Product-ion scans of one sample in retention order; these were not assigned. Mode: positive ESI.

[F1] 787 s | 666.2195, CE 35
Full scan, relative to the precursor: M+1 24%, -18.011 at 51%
308.1105 (5), 486.0212 (25), 648.0104 (100)

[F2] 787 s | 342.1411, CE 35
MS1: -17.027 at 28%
180.0586 (100)

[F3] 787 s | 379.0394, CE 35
309.9207 (29), 310.9055 (100)

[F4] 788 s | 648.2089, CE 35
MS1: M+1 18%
189.0417 (7), 233.1499 (2), 308.0751 (78), 313.2126 (3), 339.2015 (12), 357.0165 (7), 468.1376 (5), 470.1193 (4), 485.9714 (100), 519.0967 (3), 630.0868 (2)

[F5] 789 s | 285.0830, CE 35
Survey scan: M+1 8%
153.0740 (100)

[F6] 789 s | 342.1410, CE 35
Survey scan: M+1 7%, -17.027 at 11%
180.1213 (100)

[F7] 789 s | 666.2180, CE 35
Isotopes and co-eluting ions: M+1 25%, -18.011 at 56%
308.2133 (4), 486.0380 (27), 648.0606 (100)

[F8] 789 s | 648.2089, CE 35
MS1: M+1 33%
189.1128 (7), 233.1873 (3), 308.0971 (77), 313.0932 (3), 339.1281 (10), 341.1794 (2), 356.9980 (8), 468.1029 (6), 470.0295 (4), 486.0260 (100), 519.0601 (4)

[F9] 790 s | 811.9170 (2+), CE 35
666.7207 (14), 680.3854 (42), 681.0321 (43), 682.0340 (5), 722.5952 (6), 723.4765 (19), 728.6755 (7), 736.8935 (75), 737.5330 (100), 788.8307 (30), 789.5701 (7), 794.1323 (18), 794.9490 (5), 802.6168 (5), 996.5701 (5), 1066.6207 (8), 1067.5062 (7), 1164.5211 (8), 1165.5748 (14), 1166.5093 (19), 1222.4451 (5), 1223.5403 (10)

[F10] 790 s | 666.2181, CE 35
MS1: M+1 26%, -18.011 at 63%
308.1420 (5), 486.0654 (27), 648.0607 (100)

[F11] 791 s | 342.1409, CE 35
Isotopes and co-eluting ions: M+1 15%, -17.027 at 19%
180.1095 (100)

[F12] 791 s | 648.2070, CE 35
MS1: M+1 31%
189.1383 (7), 233.0231 (2), 308.0641 (78), 313.1993 (3), 339.1253 (14), 341.0927 (2), 356.9886 (6), 468.0935 (5), 470.1127 (5), 486.0644 (100), 518.9853 (4), 630.0871 (3)

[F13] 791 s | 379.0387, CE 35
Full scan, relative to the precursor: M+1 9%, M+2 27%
310.0028 (30), 310.9551 (100)

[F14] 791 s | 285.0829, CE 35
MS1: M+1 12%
153.0804 (100), 197.1520 (4), 223.0273 (4), 243.2009 (2), 247.7435 (6), 265.3260 (2), 267.0280 (4), 273.3271 (3)

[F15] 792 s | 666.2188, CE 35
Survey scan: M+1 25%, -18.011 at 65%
308.1995 (5), 485.9819 (26), 648.0436 (100)

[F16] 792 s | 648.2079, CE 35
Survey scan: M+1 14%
189.1214 (6), 233.1055 (4), 308.1015 (75), 313.1752 (2), 339.0400 (13), 356.9149 (8), 468.0578 (6), 470.2252 (3), 486.0251 (100), 519.0112 (4), 630.1254 (3)

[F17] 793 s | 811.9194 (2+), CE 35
666.2132 (7), 667.0749 (15), 680.2272 (30), 680.9686 (48), 723.2805 (21), 736.8087 (52), 737.4904 (100), 788.8304 (22), 789.5430 (6), 794.0928 (15), 802.6699 (7), 995.3704 (4), 996.4903 (5), 1065.4662 (3), 1066.4584 (9), 1067.5107 (6), 1164.6128 (7), 1165.6331 (13), 1166.5251 (17), 1221.6097 (4), 1222.5210 (4), 1223.5212 (9)

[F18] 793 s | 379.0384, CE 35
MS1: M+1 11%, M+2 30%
309.9736 (32), 310.9705 (100)

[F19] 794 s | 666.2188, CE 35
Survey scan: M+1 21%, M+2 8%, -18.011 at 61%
308.1887 (5), 485.9683 (29), 647.9976 (100)

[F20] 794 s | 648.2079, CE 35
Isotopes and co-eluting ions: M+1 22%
189.1359 (8), 308.0558 (82), 313.2117 (4), 339.1387 (14), 357.0068 (6), 468.1882 (5), 470.2004 (6), 485.9948 (100), 518.9866 (4), 630.1514 (3)

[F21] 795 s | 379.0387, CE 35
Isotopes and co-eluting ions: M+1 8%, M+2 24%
310.0485 (41), 310.9647 (100)

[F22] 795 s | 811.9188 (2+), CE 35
308.1793 (7), 665.7556 (3), 666.5967 (12), 680.1202 (24), 680.9344 (41), 722.7214 (5), 723.5557 (12), 728.0097 (4), 736.6214 (30), 737.4487 (100), 738.4719 (5), 788.8957 (28), 794.0645 (10), 995.4139 (3), 996.4432 (3), 1066.4574 (4), 1067.4498 (6), 1164.6697 (7), 1165.5808 (9), 1166.5520 (13), 1222.5087 (7), 1223.5671 (7)

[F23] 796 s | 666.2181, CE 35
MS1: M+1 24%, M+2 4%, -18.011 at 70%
308.0526 (5), 485.9669 (28), 648.0076 (100)

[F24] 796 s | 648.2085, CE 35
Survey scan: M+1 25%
189.1334 (7), 233.2411 (2), 308.1918 (82), 313.1846 (3), 339.0501 (15), 356.9399 (6), 468.1025 (5), 470.1066 (3), 486.0024 (100), 518.9219 (3), 630.0606 (3)

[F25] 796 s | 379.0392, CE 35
309.9922 (30), 311.0138 (100)

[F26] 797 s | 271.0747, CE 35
150.1182 (15), 152.0489 (39), 175.0809 (5), 176.1876 (9), 184.1832 (4), 209.0907 (3), 219.1710 (13), 225.1162 (3), 227.0824 (100), 237.1759 (32), 252.1752 (2), 253.1401 (3)

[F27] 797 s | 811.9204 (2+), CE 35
308.1657 (7), 666.1056 (7), 666.9484 (14), 672.0869 (4), 680.1718 (26), 680.9875 (46), 723.2682 (13), 728.2933 (5), 728.9050 (4), 736.6432 (34), 737.4418 (100), 738.3431 (3), 788.9540 (26), 794.1803 (15), 802.4427 (5), 1066.5516 (7), 1067.4714 (9), 1164.5574 (5), 1165.4982 (9), 1166.4965 (16), 1222.5234 (6), 1223.5554 (8)

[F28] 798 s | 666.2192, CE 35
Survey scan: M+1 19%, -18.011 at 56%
308.0822 (6), 486.0765 (27), 648.0494 (100)

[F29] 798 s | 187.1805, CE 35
127.0912 (4), 146.1304 (14), 150.1813 (7), 155.2046 (100), 181.1984 (7)

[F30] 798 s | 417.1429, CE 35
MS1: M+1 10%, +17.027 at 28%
252.2137 (11), 255.0321 (29), 259.9836 (30), 270.0646 (11), 285.2462 (28), 288.2496 (21), 304.2471 (64), 323.6671 (31), 328.0383 (23), 344.1484 (17), 348.8742 (16), 353.2898 (57), 368.1169 (13), 371.2799 (28), 373.9037 (27), 380.8932 (11), 389.2029 (17), 391.2722 (17), 397.0150 (26), 399.1220 (100), 400.3454 (23), 407.9573 (52)

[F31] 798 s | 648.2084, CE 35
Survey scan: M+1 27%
189.0851 (9), 233.0786 (3), 308.0962 (78), 339.0902 (16), 341.1263 (3), 356.8779 (8), 468.1677 (5), 470.2322 (5), 485.9630 (100), 519.1035 (4), 630.0047 (3)

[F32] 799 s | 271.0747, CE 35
150.1373 (15), 152.1399 (42), 175.0901 (5), 176.1730 (10), 184.1449 (4), 209.1661 (5), 219.1376 (16), 225.0973 (3), 227.0879 (100), 237.0758 (38), 253.1354 (3)

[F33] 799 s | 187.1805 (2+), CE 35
169.7065 (9), 178.3502 (100)

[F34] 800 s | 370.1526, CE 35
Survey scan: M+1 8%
191.1348 (24), 208.1068 (100), 352.1093 (5)

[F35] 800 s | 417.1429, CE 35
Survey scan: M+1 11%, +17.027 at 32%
162.9300 (22), 229.1536 (17), 231.2302 (14), 241.2744 (29), 248.2236 (25), 251.1078 (15), 272.3337 (19), 283.7139 (16), 288.3213 (46), 298.0627 (16), 304.2003 (27), 317.1833 (14), 324.9232 (61), 341.9867 (17), 349.1681 (16), 352.2359 (26), 353.3900 (16), 370.9491 (18), 399.2895 (100), 400.3182 (17), 401.2823 (20), 407.9500 (82)

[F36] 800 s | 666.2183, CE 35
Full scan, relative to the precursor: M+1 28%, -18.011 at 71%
308.0916 (7), 485.9537 (33), 648.0195 (100)

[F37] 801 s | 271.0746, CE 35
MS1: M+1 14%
175.1464 (5), 184.0528 (4), 209.1748 (5), 219.1937 (15), 225.1731 (3), 227.0777 (100), 237.1690 (38)

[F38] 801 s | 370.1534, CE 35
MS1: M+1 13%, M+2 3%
191.0768 (26), 208.0686 (100), 352.0434 (4)

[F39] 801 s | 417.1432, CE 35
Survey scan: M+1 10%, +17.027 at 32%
171.2191 (20), 216.8549 (27), 235.9006 (28), 236.8329 (24), 247.0829 (18), 255.0156 (100), 295.9619 (28), 298.2119 (62), 299.1762 (30), 324.9342 (72), 327.2066 (25), 334.2831 (61), 347.2441 (28), 352.3781 (19), 371.0670 (32), 373.2610 (22), 381.8339 (26), 399.2682 (100), 403.2612 (61), 404.6759 (26), 407.7537 (58), 408.4106 (33)

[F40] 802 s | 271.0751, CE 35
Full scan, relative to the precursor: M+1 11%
150.0540 (16), 152.0824 (40), 175.0907 (5), 176.1190 (8), 184.0196 (4), 209.1140 (5), 219.1493 (14), 225.0659 (3), 227.0803 (100), 237.1574 (38)

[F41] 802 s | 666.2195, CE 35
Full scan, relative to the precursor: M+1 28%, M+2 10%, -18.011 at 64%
308.2296 (5), 339.0553 (2), 486.0409 (32), 648.0351 (100)

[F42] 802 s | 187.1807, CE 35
109.0820 (8), 129.9755 (13), 142.1313 (16), 145.1393 (47), 146.1359 (68), 155.0929 (100), 157.1964 (36), 166.0100 (27), 176.7852 (46), 180.1771 (30), 181.9556 (16), 182.9534 (11)

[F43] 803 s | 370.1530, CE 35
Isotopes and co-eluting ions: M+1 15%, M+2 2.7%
190.9937 (26), 208.0817 (100), 352.1310 (5)

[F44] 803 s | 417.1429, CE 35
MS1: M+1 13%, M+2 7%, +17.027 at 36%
169.0890 (18), 217.1272 (15), 219.0954 (49), 246.2931 (21), 248.2756 (15), 254.9590 (79), 270.2084 (19), 271.3312 (34), 274.7404 (14), 298.3683 (67), 311.2664 (19), 316.0370 (14), 325.0801 (65), 334.6920 (15), 345.4044 (14), 350.0895 (24), 352.1814 (16), 376.2781 (15), 381.1497 (21), 385.2705 (23), 399.2500 (100), 400.1582 (25)

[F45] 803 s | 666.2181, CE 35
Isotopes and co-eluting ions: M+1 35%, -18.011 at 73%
308.1255 (6), 486.0190 (39), 648.0037 (100)

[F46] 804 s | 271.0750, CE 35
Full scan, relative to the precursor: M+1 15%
150.1022 (15), 152.1066 (41), 175.1352 (6), 176.1659 (9), 184.0870 (5), 209.0886 (4), 219.0940 (15), 225.0587 (3), 227.1370 (100), 237.1153 (36), 253.2099 (3)

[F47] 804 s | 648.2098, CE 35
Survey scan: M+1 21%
189.1284 (7), 308.0964 (84), 313.2593 (3), 339.0893 (16), 356.9047 (5), 468.1749 (3), 470.1732 (3), 486.0227 (100), 519.0558 (5), 630.0538 (3)

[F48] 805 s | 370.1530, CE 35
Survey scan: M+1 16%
191.0164 (25), 208.0991 (100), 352.2502 (4)

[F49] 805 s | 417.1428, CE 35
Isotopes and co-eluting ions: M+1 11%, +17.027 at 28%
198.8444 (14), 219.1939 (47), 237.0112 (15), 241.2874 (26), 248.2424 (19), 254.7728 (37), 292.1590 (14), 298.2939 (34), 325.2236 (15), 326.7430 (17), 335.1488 (21), 345.7009 (15), 348.2003 (39), 353.0446 (21), 356.2395 (21), 357.0226 (15), 381.8888 (25), 388.4716 (16), 393.1795 (13), 399.1894 (100), 404.8647 (51), 407.9641 (88)

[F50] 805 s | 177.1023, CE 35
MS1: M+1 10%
160.0875 (100)

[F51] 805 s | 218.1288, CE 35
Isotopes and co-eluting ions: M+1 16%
84.0654 (2), 121.9938 (3), 158.0895 (4), 171.1385 (48), 172.0790 (14), 174.1758 (2), 177.1439 (9), 185.8788 (3), 191.8856 (2), 200.1391 (19), 201.1297 (2), 209.1068 (11), 211.8760 (100)

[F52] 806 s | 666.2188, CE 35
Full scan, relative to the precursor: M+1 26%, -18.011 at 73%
308.1607 (8), 486.0179 (40), 648.1165 (100)

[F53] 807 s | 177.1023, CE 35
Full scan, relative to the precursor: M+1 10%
160.1089 (100)

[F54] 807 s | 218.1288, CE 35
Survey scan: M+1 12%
81.0450 (3), 128.1010 (3), 129.1698 (5), 131.1630 (3), 134.9427 (2), 153.9723 (2), 156.1181 (5), 169.9920 (3), 173.1818 (5), 176.1139 (8), 176.9458 (26), 182.0993 (4), 182.9845 (3), 187.1768 (5), 188.0697 (3), 189.0276 (12), 190.1096 (37), 195.1295 (7), 200.0925 (61), 201.1814 (5), 202.2478 (18), 211.9698 (100)

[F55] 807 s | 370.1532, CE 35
191.1395 (27), 208.0502 (100), 295.3311 (3), 352.2109 (8)

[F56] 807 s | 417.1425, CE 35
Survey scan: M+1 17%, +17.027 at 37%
260.2869 (15), 261.2534 (27), 269.7278 (18), 285.1615 (17), 313.2400 (20), 319.1098 (38), 334.9825 (59), 336.2139 (27), 348.9917 (28), 352.7141 (17), 357.3162 (19), 359.3203 (32), 368.2979 (27), 370.2556 (41), 374.1100 (21), 381.4053 (18), 385.1638 (23), 396.3585 (24), 399.0847 (100), 399.9659 (37), 405.4066 (30), 410.6989 (36)

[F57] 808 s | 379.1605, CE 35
309.9783 (33), 310.9709 (100)

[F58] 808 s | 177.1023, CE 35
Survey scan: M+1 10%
160.1217 (100)

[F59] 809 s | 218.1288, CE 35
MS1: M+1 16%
72.1017 (100), 123.0286 (6), 131.8839 (6), 146.0806 (4), 147.1310 (4), 147.9016 (7), 154.0764 (6), 163.0822 (5), 165.1254 (11), 173.8766 (11), 176.8298 (26), 181.1316 (10), 186.9138 (13), 195.0916 (4), 200.1066 (78), 200.8356 (10), 202.1480 (23), 205.9126 (40), 206.8381 (12), 209.0623 (17), 212.0073 (70), 213.7486 (7)

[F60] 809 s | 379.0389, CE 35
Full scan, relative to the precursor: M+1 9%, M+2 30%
309.9887 (33), 310.9651 (100)

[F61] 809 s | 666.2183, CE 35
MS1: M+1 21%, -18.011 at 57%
308.1436 (8), 339.2210 (3), 486.0748 (40), 647.5409 (6), 648.1478 (100)

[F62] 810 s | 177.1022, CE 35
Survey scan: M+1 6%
160.1021 (100)

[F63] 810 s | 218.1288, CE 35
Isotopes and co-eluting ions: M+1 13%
88.1200 (3), 113.0972 (2), 128.1706 (3), 130.8857 (3), 146.1788 (6), 147.9935 (3), 161.1171 (2), 172.1159 (45), 174.1923 (9), 176.9680 (27), 186.1949 (4), 187.8819 (8), 189.2275 (4), 190.1916 (19), 195.0622 (9), 196.9189 (10), 200.1684 (90), 201.0628 (11), 202.2207 (23), 205.9119 (9), 209.0672 (31), 211.9042 (100)

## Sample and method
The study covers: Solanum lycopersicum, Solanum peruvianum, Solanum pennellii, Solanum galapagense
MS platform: LTQ-FT (Thermo Fisher Scientific)
Sample: organism: Solanum galapagense; cultivar: LA1408; tissue: fruit
Data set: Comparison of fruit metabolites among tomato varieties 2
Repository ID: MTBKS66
